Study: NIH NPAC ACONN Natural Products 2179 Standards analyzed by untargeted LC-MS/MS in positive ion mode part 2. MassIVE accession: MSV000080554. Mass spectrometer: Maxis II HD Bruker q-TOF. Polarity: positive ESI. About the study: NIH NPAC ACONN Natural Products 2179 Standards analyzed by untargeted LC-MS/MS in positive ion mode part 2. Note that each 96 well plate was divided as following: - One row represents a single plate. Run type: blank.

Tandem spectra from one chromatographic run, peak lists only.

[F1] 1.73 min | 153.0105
[
{141.018, 9}
{140.976, 7}
{134.924, 15}
{132.016, 17}
{125.108, 12}
{125.000, 13}
{110.018, 32}
{107.087, 11}
{101.017, 18}
{97.008, 100}
{96.946, 12}
{90.945, 7}
{79.016, 10}
{78.997, 9}
{74.930, 11}
]

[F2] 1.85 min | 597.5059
[
{566.954, 5}
{565.961, 4}
{563.929, 4}
{545.962, 10}
{537.502, 26}
{528.998, 23}
{528.780, 5}
{528.498, 100}
{519.493, 17}
{508.004, 5}
{507.504, 15}
{498.995, 4}
{498.489, 6}
{481.499, 4}
{452.475, 4}
{451.504, 8}
{442.488, 12}
{431.971, 6}
{419.706, 5}
{395.485, 5}
{236.964, 3}
{186.996, 7}
{175.989, 6}
{172.997, 11}
{157.011, 3}
{154.985, 6}
{136.974, 7}
{95.011, 13}
]

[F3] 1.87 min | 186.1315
[
{171.970, 9}
{164.110, 8}
{163.113, 19}
{160.077, 7}
{159.005, 24}
{158.947, 8}
{158.060, 6}
{152.969, 9}
{143.985, 5}
{143.012, 4}
{134.977, 7}
{128.027, 8}
{116.969, 7}
{115.043, 5}
{99.002, 12}
{97.046, 13}
{97.031, 26}
{94.997, 10}
{91.030, 4}
{84.950, 7}
{81.001, 8}
{80.018, 5}
{79.020, 100}
{77.006, 8}
{70.995, 13}
]

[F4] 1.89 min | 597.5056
[
{565.965, 11}
{545.973, 8}
{540.021, 4}
{538.002, 9}
{537.503, 43}
{530.499, 5}
{528.996, 20}
{528.669, 4}
{528.613, 5}
{528.501, 100}
{521.325, 6}
{520.498, 5}
{519.493, 23}
{519.375, 5}
{503.346, 4}
{442.491, 7}
{442.310, 6}
{441.740, 5}
{404.487, 5}
{379.848, 5}
{339.935, 4}
{299.945, 5}
{191.003, 4}
{188.981, 4}
{172.994, 15}
{154.982, 7}
{136.972, 7}
{118.994, 6}
]

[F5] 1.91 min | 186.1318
[
{181.126, 13}
{171.982, 12}
{170.969, 5}
{161.098, 9}
{159.007, 25}
{157.964, 8}
{151.925, 15}
{145.105, 12}
{143.013, 16}
{127.096, 13}
{126.964, 13}
{126.915, 11}
{111.047, 13}
{104.912, 13}
{101.921, 16}
{97.030, 59}
{97.013, 18}
{96.017, 10}
{95.011, 9}
{79.021, 100}
{77.039, 15}
{77.005, 10}
{72.935, 13}
]

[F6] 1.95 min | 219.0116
[
{200.998, 7}
{194.990, 2}
{190.993, 3}
{176.979, 4}
{159.008, 100}
{158.960, 4}
{152.968, 15}
{152.021, 3}
{145.967, 3}
{143.985, 28}
{143.924, 4}
{141.989, 3}
{141.013, 4}
{140.996, 2}
{138.952, 3}
{135.023, 3}
{134.955, 7}
{134.910, 5}
{131.974, 4}
{125.978, 4}
{117.018, 4}
{108.955, 3}
{106.951, 3}
{105.012, 3}
{99.001, 5}
{97.008, 8}
{96.983, 3}
{72.938, 3}
]

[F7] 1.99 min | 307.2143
[
{307.217, 7}
{248.965, 3}
{247.011, 3}
{244.999, 3}
{240.117, 3}
{239.114, 8}
{223.123, 12}
{213.976, 3}
{189.028, 3}
{188.969, 6}
{186.929, 5}
{172.995, 5}
{172.013, 13}
{171.139, 2}
{171.014, 100}
{157.997, 3}
{157.000, 14}
{156.022, 2}
{155.020, 34}
{154.004, 5}
{153.005, 11}
{150.995, 3}
{141.054, 3}
{141.002, 2}
{139.026, 2}
{137.011, 10}
{79.022, 2}
]

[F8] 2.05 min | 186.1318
[
{171.907, 2}
{163.120, 10}
{159.011, 7}
{152.924, 2}
{145.105, 5}
{143.984, 2}
{143.016, 2}
{142.949, 3}
{135.968, 3}
{128.025, 4}
{124.084, 3}
{117.014, 3}
{113.030, 5}
{99.055, 4}
{97.030, 20}
{96.995, 6}
{95.053, 5}
{95.016, 13}
{93.039, 7}
{89.031, 3}
{83.049, 4}
{81.001, 5}
{79.020, 100}
{77.003, 3}
{75.026, 7}
]

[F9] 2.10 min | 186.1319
[
{181.122, 4}
{161.096, 2}
{159.006, 3}
{143.017, 2}
{117.073, 3}
{113.028, 3}
{111.049, 3}
{102.038, 2}
{99.112, 2}
{97.032, 15}
{95.016, 12}
{93.037, 3}
{90.947, 2}
{80.989, 3}
{80.022, 4}
{79.020, 100}
{78.994, 2}
{78.057, 3}
{77.040, 6}
{77.006, 6}
{75.025, 2}
]

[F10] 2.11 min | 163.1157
[
{161.099, 7}
{139.003, 12}
{116.967, 6}
{104.041, 7}
{104.014, 44}
{102.962, 7}
{99.054, 9}
{97.032, 9}
{95.009, 100}
{91.054, 8}
{84.959, 7}
{79.018, 43}
{77.009, 17}
]

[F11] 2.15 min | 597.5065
[
{565.971, 10}
{545.952, 7}
{538.011, 8}
{537.501, 42}
{528.999, 9}
{528.946, 5}
{528.497, 100}
{519.996, 3}
{519.927, 4}
{519.502, 12}
{519.315, 5}
{507.521, 6}
{498.503, 9}
{453.949, 5}
{451.492, 12}
{442.483, 7}
{441.471, 4}
{432.072, 3}
{395.478, 11}
{328.386, 4}
{265.945, 4}
{247.935, 7}
{193.003, 4}
{191.013, 7}
{172.996, 11}
{172.976, 5}
{170.957, 4}
{154.983, 7}
]

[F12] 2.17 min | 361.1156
[
{303.106, 8}
{302.109, 17}
{301.168, 3}
{301.109, 100}
{301.064, 2}
{283.098, 5}
{259.011, 3}
{241.109, 15}
{236.981, 2}
{234.987, 3}
{233.005, 3}
{220.986, 3}
{219.012, 10}
{217.013, 22}
{215.025, 2}
{199.006, 3}
{187.022, 5}
{175.009, 6}
{173.006, 79}
{158.993, 9}
{158.010, 4}
{157.012, 48}
{154.995, 6}
{139.001, 5}
{136.986, 4}
{105.036, 3}
{102.977, 3}
{79.021, 5}
]

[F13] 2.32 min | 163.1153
[
{152.992, 5}
{152.951, 3}
{147.041, 6}
{146.064, 8}
{144.001, 5}
{139.974, 5}
{138.995, 13}
{137.055, 30}
{134.981, 7}
{127.985, 4}
{113.031, 5}
{105.048, 5}
{104.013, 77}
{103.001, 15}
{102.974, 6}
{96.008, 6}
{95.008, 100}
{86.003, 20}
{84.958, 48}
{84.938, 5}
{79.021, 52}
]

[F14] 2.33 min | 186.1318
[
{181.127, 4}
{163.115, 13}
{145.105, 7}
{127.092, 6}
{125.911, 2}
{115.008, 2}
{113.029, 8}
{97.032, 25}
{95.016, 19}
{93.038, 7}
{81.002, 3}
{79.020, 100}
{75.025, 7}
]

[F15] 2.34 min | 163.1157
[
{152.989, 9}
{150.971, 7}
{147.058, 7}
{145.112, 4}
{138.992, 17}
{116.958, 7}
{116.035, 12}
{105.037, 11}
{104.016, 40}
{102.001, 10}
{100.939, 7}
{97.030, 15}
{96.000, 7}
{95.103, 4}
{95.010, 100}
{94.978, 10}
{90.942, 9}
{89.962, 6}
{84.959, 45}
{79.021, 35}
{76.999, 12}
{75.047, 10}
]

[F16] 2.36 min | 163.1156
[
{155.003, 4}
{153.017, 6}
{137.048, 8}
{136.953, 5}
{132.961, 11}
{120.978, 13}
{118.983, 7}
{116.967, 9}
{114.019, 8}
{113.015, 6}
{106.030, 6}
{105.035, 6}
{104.900, 11}
{104.014, 32}
{102.969, 5}
{100.939, 7}
{99.011, 6}
{98.943, 4}
{97.030, 18}
{95.123, 5}
{95.009, 100}
{94.979, 8}
{90.950, 9}
{86.002, 29}
{84.959, 19}
{79.020, 49}
{74.976, 6}
{71.952, 9}
]

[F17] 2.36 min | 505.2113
[
{429.192, 2}
{428.197, 20}
{427.196, 100}
{427.106, 3}
{419.073, 3}
{409.181, 2}
{359.104, 4}
{345.101, 3}
{344.102, 10}
{343.102, 60}
{326.093, 3}
{283.097, 3}
{276.984, 2}
{276.000, 2}
{275.000, 19}
{260.989, 3}
{260.010, 12}
{259.007, 100}
{233.017, 3}
{231.997, 2}
{230.996, 16}
{230.023, 3}
{217.013, 3}
{215.998, 13}
{214.999, 54}
{199.005, 12}
{178.979, 3}
{162.984, 2}
]

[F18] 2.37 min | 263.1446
[
{255.095, 13}
{231.091, 16}
{209.107, 21}
{205.007, 21}
{200.101, 58}
{188.055, 14}
{186.995, 46}
{185.101, 14}
{173.002, 77}
{171.014, 47}
{167.057, 31}
{158.953, 14}
{158.056, 59}
{157.004, 25}
{155.018, 12}
{154.970, 38}
{152.993, 26}
{150.981, 16}
{149.049, 16}
{133.008, 100}
{131.998, 16}
{125.992, 17}
{125.011, 57}
{124.157, 22}
{124.004, 56}
{116.006, 57}
{101.003, 15}
{79.022, 26}
]

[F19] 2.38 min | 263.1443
[
{209.105, 20}
{205.004, 13}
{200.099, 57}
{196.963, 14}
{186.997, 46}
{173.007, 61}
{172.979, 35}
{171.013, 53}
{168.984, 19}
{158.053, 66}
{157.003, 32}
{155.020, 15}
{154.971, 25}
{152.992, 30}
{147.101, 13}
{146.009, 20}
{142.006, 16}
{136.957, 43}
{134.000, 18}
{133.009, 100}
{125.009, 65}
{124.004, 75}
{122.996, 21}
{118.945, 24}
{116.004, 80}
{101.001, 14}
{91.056, 13}
{79.019, 39}
]

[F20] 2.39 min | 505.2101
[
{429.195, 2}
{428.199, 19}
{427.196, 100}
{379.236, 2}
{344.104, 7}
{343.100, 50}
{325.082, 3}
{301.099, 2}
{283.097, 8}
{275.001, 15}
{260.996, 4}
{260.006, 15}
{259.008, 89}
{240.997, 5}
{233.007, 3}
{230.995, 9}
{217.013, 3}
{215.994, 3}
{214.999, 45}
{199.007, 15}
{79.020, 2}
]

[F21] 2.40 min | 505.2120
[
{505.216, 3}
{489.150, 2}
{428.195, 20}
{427.198, 100}
{344.104, 9}
{343.101, 54}
{325.083, 2}
{291.000, 2}
{283.097, 6}
{276.989, 3}
{275.004, 9}
{261.001, 5}
{260.006, 11}
{259.007, 75}
{258.962, 3}
{240.994, 3}
{233.007, 8}
{230.996, 9}
{217.010, 10}
{216.003, 3}
{215.000, 29}
{199.004, 11}
{196.991, 3}
{79.021, 3}
]

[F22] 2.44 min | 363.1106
[
{306.959, 2}
{304.107, 16}
{303.103, 100}
{303.061, 5}
{301.105, 3}
{285.105, 4}
{257.071, 4}
{243.022, 2}
{235.006, 14}
{220.982, 4}
{220.016, 3}
{219.010, 75}
{217.058, 3}
{217.007, 3}
{211.059, 4}
{197.862, 2}
{193.012, 23}
{177.996, 3}
{175.003, 23}
{174.007, 4}
{173.004, 5}
{159.990, 4}
{159.011, 5}
{158.051, 2}
{157.016, 7}
{106.953, 3}
{81.019, 4}
{79.021, 13}
]

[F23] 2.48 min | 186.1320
[
{181.126, 3}
{163.116, 9}
{145.107, 2}
{113.027, 7}
{99.011, 5}
{97.031, 20}
{96.997, 4}
{95.016, 18}
{93.037, 6}
{91.059, 2}
{80.998, 3}
{80.020, 6}
{79.020, 100}
{77.040, 6}
{77.005, 5}
{75.024, 2}
]

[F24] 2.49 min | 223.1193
[
{223.119, 100}
{209.008, 7}
{194.992, 15}
{190.968, 9}
{182.089, 10}
{173.000, 9}
{172.071, 7}
{172.015, 11}
{171.015, 56}
{163.116, 13}
{157.001, 16}
{155.019, 27}
{154.983, 7}
{153.004, 14}
{150.976, 9}
{137.010, 13}
{125.012, 12}
{124.004, 7}
{122.033, 10}
{109.992, 8}
{107.120, 8}
{103.056, 11}
{95.999, 7}
{95.051, 18}
{95.018, 14}
{91.055, 8}
{79.020, 24}
{75.026, 11}
]

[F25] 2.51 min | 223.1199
[
{223.121, 100}
{209.013, 12}
{205.125, 13}
{194.989, 12}
{189.036, 11}
{186.992, 18}
{181.125, 27}
{172.006, 13}
{171.012, 84}
{165.056, 14}
{163.120, 16}
{158.055, 50}
{156.999, 11}
{155.021, 46}
{154.970, 21}
{145.147, 13}
{138.969, 11}
{138.010, 16}
{134.941, 11}
{133.011, 26}
{125.011, 18}
{119.002, 16}
{115.062, 23}
{95.054, 24}
{95.015, 23}
{93.038, 25}
{81.045, 11}
{79.021, 29}
]

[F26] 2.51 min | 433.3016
[
{433.302, 63}
{351.187, 8}
{317.091, 9}
{301.097, 11}
{297.097, 9}
{283.081, 8}
{281.103, 25}
{267.091, 20}
{249.009, 9}
{247.012, 100}
{233.992, 7}
{232.996, 50}
{232.016, 9}
{231.021, 50}
{229.003, 67}
{217.004, 45}
{215.021, 9}
{214.987, 47}
{214.007, 8}
{213.007, 73}
{210.995, 8}
{198.992, 15}
{198.013, 13}
{197.013, 65}
{196.984, 10}
{194.996, 12}
{182.997, 14}
{179.000, 10}
]

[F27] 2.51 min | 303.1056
[
{303.103, 46}
{235.005, 29}
{234.980, 11}
{219.010, 100}
{212.954, 15}
{203.991, 6}
{198.932, 9}
{193.012, 25}
{192.972, 9}
{189.052, 7}
{184.956, 11}
{183.020, 8}
{182.984, 7}
{175.000, 31}
{173.006, 26}
{166.957, 7}
{165.013, 9}
{159.052, 7}
{158.991, 8}
{155.026, 9}
{146.982, 8}
{145.993, 8}
{138.986, 7}
{124.964, 8}
{119.001, 8}
{103.000, 7}
{81.015, 7}
{79.021, 23}
]

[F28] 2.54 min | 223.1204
[
{223.120, 100}
{209.111, 23}
{209.012, 13}
{200.104, 18}
{186.983, 11}
{176.981, 14}
{175.010, 12}
{172.010, 22}
{171.014, 73}
{157.003, 37}
{155.022, 54}
{154.009, 19}
{153.005, 15}
{152.986, 18}
{145.102, 39}
{138.990, 17}
{137.012, 21}
{134.013, 27}
{133.968, 12}
{133.011, 16}
{127.095, 17}
{122.968, 17}
{95.013, 15}
{93.038, 11}
{91.053, 25}
{79.020, 37}
{77.005, 13}
{75.027, 11}
]

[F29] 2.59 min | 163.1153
[
{157.984, 4}
{153.023, 10}
{138.988, 7}
{131.051, 6}
{123.011, 10}
{120.976, 8}
{119.033, 6}
{117.013, 11}
{116.966, 6}
{111.041, 12}
{105.028, 8}
{104.015, 37}
{103.054, 10}
{103.009, 13}
{102.970, 15}
{97.031, 32}
{96.997, 9}
{96.009, 14}
{95.052, 11}
{95.010, 100}
{86.003, 12}
{84.959, 31}
{84.923, 11}
{80.999, 11}
{80.018, 7}
{79.021, 99}
{71.030, 8}
]

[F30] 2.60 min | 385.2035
[
{385.209, 5}
{369.186, 3}
{367.197, 39}
{337.071, 3}
{302.195, 3}
{301.096, 4}
{300.102, 3}
{299.089, 9}
{284.105, 3}
{283.097, 45}
{233.007, 19}
{230.992, 24}
{229.039, 4}
{216.983, 7}
{215.999, 18}
{214.998, 100}
{205.086, 3}
{199.996, 6}
{199.004, 44}
{196.989, 6}
{180.993, 5}
{178.978, 11}
{172.998, 4}
{163.121, 3}
{155.163, 3}
{148.995, 3}
{134.085, 3}
{95.085, 3}
]

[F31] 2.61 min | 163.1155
[
{154.971, 6}
{150.976, 9}
{150.939, 4}
{138.986, 2}
{135.981, 5}
{134.977, 4}
{123.016, 5}
{120.983, 5}
{117.974, 6}
{113.024, 3}
{108.937, 3}
{107.052, 4}
{104.997, 5}
{104.013, 18}
{102.977, 7}
{99.013, 5}
{98.943, 2}
{97.034, 19}
{96.002, 18}
{95.054, 5}
{95.010, 100}
{86.001, 4}
{84.958, 20}
{80.998, 8}
{79.020, 45}
{77.041, 6}
{77.001, 12}
]

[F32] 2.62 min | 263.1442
[
{263.146, 18}
{205.008, 42}
{200.099, 97}
{188.047, 18}
{186.995, 100}
{173.008, 33}
{172.980, 66}
{171.005, 36}
{170.962, 15}
{167.057, 76}
{158.054, 80}
{157.002, 48}
{155.021, 31}
{154.970, 23}
{153.000, 18}
{150.974, 21}
{141.006, 15}
{136.958, 23}
{133.997, 22}
{133.008, 58}
{125.011, 68}
{124.004, 67}
{118.949, 17}
{116.007, 54}
{114.999, 16}
{101.003, 15}
{93.038, 20}
{79.024, 19}
]

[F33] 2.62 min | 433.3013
[
{433.302, 70}
{351.188, 7}
{301.097, 10}
{281.107, 16}
{267.089, 20}
{248.987, 8}
{248.012, 8}
{247.013, 100}
{235.001, 8}
{232.995, 45}
{231.016, 27}
{230.987, 8}
{230.004, 11}
{229.002, 54}
{217.002, 53}
{216.970, 7}
{215.022, 13}
{214.987, 33}
{213.007, 67}
{210.991, 16}
{201.007, 6}
{198.992, 34}
{198.012, 10}
{197.012, 75}
{196.973, 6}
{194.998, 11}
{182.996, 8}
{180.982, 8}
]

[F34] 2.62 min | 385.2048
[
{368.189, 8}
{367.252, 3}
{367.191, 66}
{314.983, 3}
{309.057, 3}
{301.106, 4}
{299.096, 16}
{284.093, 6}
{283.098, 47}
{276.986, 3}
{265.086, 3}
{241.126, 4}
{238.016, 4}
{233.005, 16}
{230.994, 16}
{218.012, 5}
{217.011, 19}
{216.097, 3}
{215.999, 6}
{214.999, 100}
{200.004, 12}
{199.005, 51}
{196.983, 3}
{180.980, 5}
{178.978, 3}
{172.995, 7}
{171.013, 5}
{153.983, 3}
]

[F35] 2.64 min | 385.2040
[
{368.199, 3}
{367.197, 32}
{349.172, 3}
{301.112, 5}
{300.098, 2}
{299.096, 13}
{284.099, 4}
{283.098, 43}
{233.012, 20}
{230.992, 9}
{218.992, 4}
{217.016, 10}
{216.978, 3}
{216.000, 9}
{214.999, 100}
{200.985, 4}
{200.002, 5}
{199.003, 49}
{198.967, 5}
{196.989, 8}
{195.029, 2}
{191.005, 4}
{181.046, 3}
{178.978, 7}
{172.997, 2}
{162.986, 4}
{154.998, 3}
{138.997, 2}
]

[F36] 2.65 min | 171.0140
[
{171.014, 100}
{157.000, 6}
{153.007, 11}
{145.006, 4}
{143.938, 3}
{142.986, 3}
{138.991, 2}
{130.008, 5}
{126.968, 3}
{119.914, 3}
{113.031, 5}
{113.009, 4}
{109.033, 5}
{99.004, 3}
{97.010, 3}
{95.016, 11}
{92.902, 2}
{79.021, 7}
{78.997, 4}
{74.931, 5}
]

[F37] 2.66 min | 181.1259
[
{177.005, 11}
{172.981, 18}
{171.025, 19}
{169.997, 10}
{168.982, 41}
{167.058, 12}
{162.974, 7}
{159.006, 13}
{150.973, 20}
{142.977, 16}
{132.964, 10}
{127.999, 17}
{125.010, 26}
{120.966, 9}
{116.007, 8}
{104.016, 23}
{103.008, 7}
{98.899, 17}
{96.994, 24}
{96.008, 16}
{95.009, 100}
{94.093, 18}
{93.036, 10}
{85.996, 9}
{84.961, 32}
{80.997, 8}
{79.055, 8}
{79.019, 45}
]

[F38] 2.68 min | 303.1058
[
{303.107, 46}
{255.090, 17}
{248.984, 12}
{235.005, 30}
{221.136, 7}
{220.990, 9}
{219.010, 100}
{212.951, 14}
{202.970, 40}
{201.001, 17}
{194.942, 8}
{193.009, 11}
{186.995, 10}
{184.954, 14}
{175.002, 48}
{173.001, 13}
{171.013, 15}
{166.945, 11}
{159.054, 6}
{159.016, 7}
{157.006, 14}
{154.997, 8}
{144.989, 6}
{142.975, 7}
{134.981, 7}
{125.012, 16}
{116.004, 12}
{103.007, 11}
]

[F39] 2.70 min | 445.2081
[
{429.192, 3}
{428.196, 27}
{427.197, 85}
{427.146, 3}
{420.918, 3}
{419.183, 3}
{409.184, 4}
{359.092, 8}
{344.101, 9}
{343.103, 66}
{283.100, 6}
{275.001, 10}
{262.967, 4}
{260.010, 15}
{259.007, 100}
{240.997, 4}
{235.014, 3}
{233.014, 13}
{231.994, 5}
{230.992, 14}
{217.009, 3}
{216.984, 5}
{216.002, 13}
{214.999, 65}
{199.005, 24}
{196.991, 3}
{84.946, 4}
{79.016, 4}
]

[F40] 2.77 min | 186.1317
[
{163.114, 7}
{145.106, 4}
{113.026, 8}
{99.010, 4}
{98.032, 2}
{97.031, 22}
{95.017, 17}
{93.038, 5}
{80.999, 3}
{80.020, 4}
{79.020, 100}
{77.041, 3}
{77.004, 6}
]

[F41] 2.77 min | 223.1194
[
{223.120, 100}
{214.984, 8}
{196.969, 8}
{186.996, 16}
{181.128, 15}
{171.015, 80}
{170.960, 8}
{169.036, 16}
{168.984, 9}
{163.116, 19}
{158.053, 9}
{157.002, 16}
{155.021, 33}
{153.006, 12}
{150.976, 8}
{133.009, 12}
{127.102, 7}
{124.995, 8}
{124.003, 17}
{117.015, 8}
{115.000, 8}
{107.053, 8}
{104.015, 9}
{97.002, 8}
{95.007, 12}
{79.019, 40}
{77.032, 8}
{77.004, 10}
]

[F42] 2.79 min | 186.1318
[
{181.126, 4}
{163.116, 8}
{145.105, 2}
{117.071, 2}
{115.006, 3}
{113.027, 6}
{111.049, 2}
{97.032, 25}
{96.996, 2}
{95.016, 10}
{93.038, 7}
{80.999, 4}
{80.021, 4}
{79.020, 100}
{77.040, 4}
{77.003, 5}
{75.024, 5}
]

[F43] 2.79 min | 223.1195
[
{223.118, 100}
{209.012, 9}
{205.004, 10}
{200.107, 10}
{194.991, 10}
{186.995, 32}
{172.980, 11}
{171.013, 88}
{169.037, 12}
{168.983, 15}
{167.058, 16}
{163.112, 16}
{157.015, 11}
{156.996, 14}
{155.974, 13}
{155.019, 22}
{153.003, 29}
{148.051, 15}
{137.009, 18}
{127.096, 13}
{125.014, 9}
{124.003, 14}
{116.004, 9}
{111.045, 9}
{97.031, 15}
{95.050, 13}
{93.038, 10}
{79.021, 41}
]

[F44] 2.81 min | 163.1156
[
{163.117, 3}
{158.005, 5}
{152.992, 5}
{140.986, 4}
{137.056, 3}
{137.020, 3}
{136.959, 5}
{127.094, 3}
{118.954, 4}
{113.023, 3}
{112.999, 4}
{105.013, 7}
{104.014, 12}
{103.999, 8}
{103.008, 3}
{98.942, 4}
{98.029, 3}
{97.029, 7}
{95.009, 100}
{93.029, 3}
{91.056, 3}
{86.999, 4}
{86.003, 16}
{84.956, 9}
{80.020, 3}
{79.020, 98}
{77.039, 6}
{74.976, 3}
]

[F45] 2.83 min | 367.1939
[
{367.189, 16}
{307.144, 2}
{301.109, 5}
{300.097, 3}
{299.087, 8}
{286.094, 3}
{284.088, 4}
{283.096, 36}
{249.010, 3}
{233.013, 13}
{230.993, 6}
{218.014, 4}
{217.014, 15}
{216.978, 3}
{216.001, 14}
{214.998, 100}
{214.004, 2}
{212.981, 3}
{201.026, 2}
{200.981, 3}
{200.004, 6}
{199.005, 36}
{196.989, 7}
{178.977, 6}
{171.020, 7}
{162.983, 3}
{155.027, 3}
{121.070, 2}
]

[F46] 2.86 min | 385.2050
[
{367.189, 25}
{367.150, 7}
{364.048, 5}
{324.315, 5}
{302.216, 6}
{299.089, 12}
{285.961, 4}
{284.102, 15}
{283.099, 68}
{266.980, 6}
{247.115, 5}
{233.011, 33}
{230.994, 24}
{217.016, 21}
{216.993, 12}
{216.016, 4}
{214.999, 100}
{199.002, 45}
{190.959, 7}
{171.015, 11}
{170.960, 5}
{166.996, 4}
{164.116, 5}
{105.032, 5}
{90.998, 5}
{84.960, 6}
{79.053, 6}
{79.017, 10}
]

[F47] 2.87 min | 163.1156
[
{163.114, 7}
{159.014, 5}
{156.915, 7}
{153.043, 7}
{150.977, 6}
{145.064, 7}
{137.015, 6}
{127.030, 6}
{119.009, 10}
{117.069, 12}
{116.001, 6}
{111.046, 7}
{107.016, 6}
{104.009, 34}
{103.053, 6}
{103.039, 6}
{100.938, 5}
{97.031, 22}
{97.006, 6}
{96.006, 11}
{95.010, 100}
{92.984, 5}
{89.035, 6}
{86.003, 11}
{84.960, 7}
{81.000, 5}
{79.922, 6}
{79.019, 20}
]

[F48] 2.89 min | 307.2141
[
{307.213, 8}
{239.114, 7}
{223.119, 14}
{189.025, 6}
{173.014, 5}
{172.994, 6}
{172.015, 9}
{171.015, 100}
{156.999, 13}
{156.021, 4}
{155.020, 47}
{153.004, 15}
{139.023, 3}
{138.988, 3}
{137.010, 9}
{121.014, 5}
{118.998, 3}
{93.038, 4}
]

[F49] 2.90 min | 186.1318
[
{181.124, 2}
{171.903, 2}
{170.968, 2}
{163.117, 17}
{159.007, 5}
{141.071, 3}
{127.090, 2}
{118.944, 2}
{113.024, 9}
{97.032, 22}
{95.017, 16}
{93.035, 9}
{87.904, 2}
{81.003, 4}
{80.021, 2}
{79.020, 100}
{78.991, 3}
{76.996, 2}
{75.024, 5}
]

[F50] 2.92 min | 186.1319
[
{181.128, 4}
{171.902, 4}
{171.003, 3}
{163.115, 23}
{149.068, 4}
{145.104, 9}
{143.979, 3}
{127.095, 3}
{121.021, 4}
{117.073, 4}
{115.030, 3}
{115.013, 4}
{100.969, 4}
{99.063, 3}
{99.011, 4}
{97.032, 27}
{96.996, 5}
{95.017, 35}
{93.039, 4}
{90.946, 3}
{90.907, 3}
{89.909, 3}
{80.997, 6}
{80.025, 4}
{79.020, 100}
{77.041, 11}
{77.005, 5}
{75.026, 5}
]

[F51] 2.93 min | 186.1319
[
{163.117, 10}
{145.103, 3}
{134.980, 2}
{127.092, 3}
{124.997, 3}
{121.067, 4}
{117.977, 5}
{115.058, 6}
{114.989, 3}
{113.027, 5}
{99.062, 4}
{99.002, 2}
{98.032, 2}
{97.032, 19}
{96.993, 2}
{95.050, 2}
{95.016, 24}
{93.037, 10}
{82.004, 3}
{81.000, 11}
{80.049, 2}
{80.022, 6}
{79.020, 100}
{78.916, 3}
{77.040, 7}
{71.930, 2}
]
